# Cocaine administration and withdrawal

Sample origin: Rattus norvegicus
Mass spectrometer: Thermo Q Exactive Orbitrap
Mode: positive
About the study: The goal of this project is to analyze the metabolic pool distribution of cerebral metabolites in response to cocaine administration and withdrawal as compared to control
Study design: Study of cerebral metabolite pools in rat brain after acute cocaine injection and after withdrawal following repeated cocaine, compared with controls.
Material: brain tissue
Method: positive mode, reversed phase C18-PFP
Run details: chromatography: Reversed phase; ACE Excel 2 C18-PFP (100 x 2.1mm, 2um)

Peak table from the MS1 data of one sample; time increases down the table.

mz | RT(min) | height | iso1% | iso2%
638.4 | 5.35 | 5.1e4 | - | -
356.2 | 5.35 | 4.9e4 | - | -
594.2 | 5.35 | 4.2e4 | - | -
620.7 | 5.35 | 4.1e4 | - | -
606.3 | 5.35 | 3.6e4 | - | -
532.6 | 5.35 | 3.5e4 | - | -
317.3 | 5.35 | 3.4e4 | - | -
444.2 | 5.35 | 8.1e4 | - | -
564.3 | 5.35 | 7.2e4 | - | -
405.4 | 5.35 | 5.6e4 | - | -
400.4 | 5.35 | 3.8e4 | - | -
537.2 | 5.35 | 3.4e4 | - | -
586.4 | 5.35 | 3.4e4 | - | -
493.3 | 5.36 | 9.4e4 | - | -
637.5 | 5.36 | 6.7e4 | - | -
471.5 | 5.36 | 6.2e4 | - | -
464.3 | 5.36 | 6.0e4 | - | -
535.3 | 5.36 | 6.0e4 | - | -
659.2 | 5.36 | 4.2e4 | - | -
254.7 | 5.36 | 3.7e4 | - | -
492.2 | 5.37 | 1.5e5 | - | -
533.5 | 5.37 | 1.1e5 | - | -
501.3 | 5.37 | 1.1e5 | - | -
236.3 | 5.37 | 9.6e4 | - | -
497.2 | 5.37 | 9.2e4 | - | -
522.2 | 5.37 | 9.1e4 | 48 | -
244.2 | 5.37 | 8.1e4 | - | -
245.2 | 5.37 | 7.1e4 | - | -
548.3 | 5.37 | 6.9e4 | 38 | -
228.3 | 5.37 | 5.9e4 | - | -
541.3 | 5.37 | 5.1e4 | - | -
491.4 | 5.37 | 4.9e4 | - | -
517.5 | 5.37 | 4.2e4 | - | -
460.4 | 5.37 | 4.2e4 | - | -
716.0 | 5.37 | 4.0e4 | - | -
465.3 | 5.37 | 3.5e4 | - | -
492.1 | 5.37 | 1.4e5 | - | -
534.4 | 5.37 | 8.1e4 | - | -
498.3 | 5.37 | 6.2e4 | 39 | -
342.2 | 5.37 | 6.0e4 | - | -
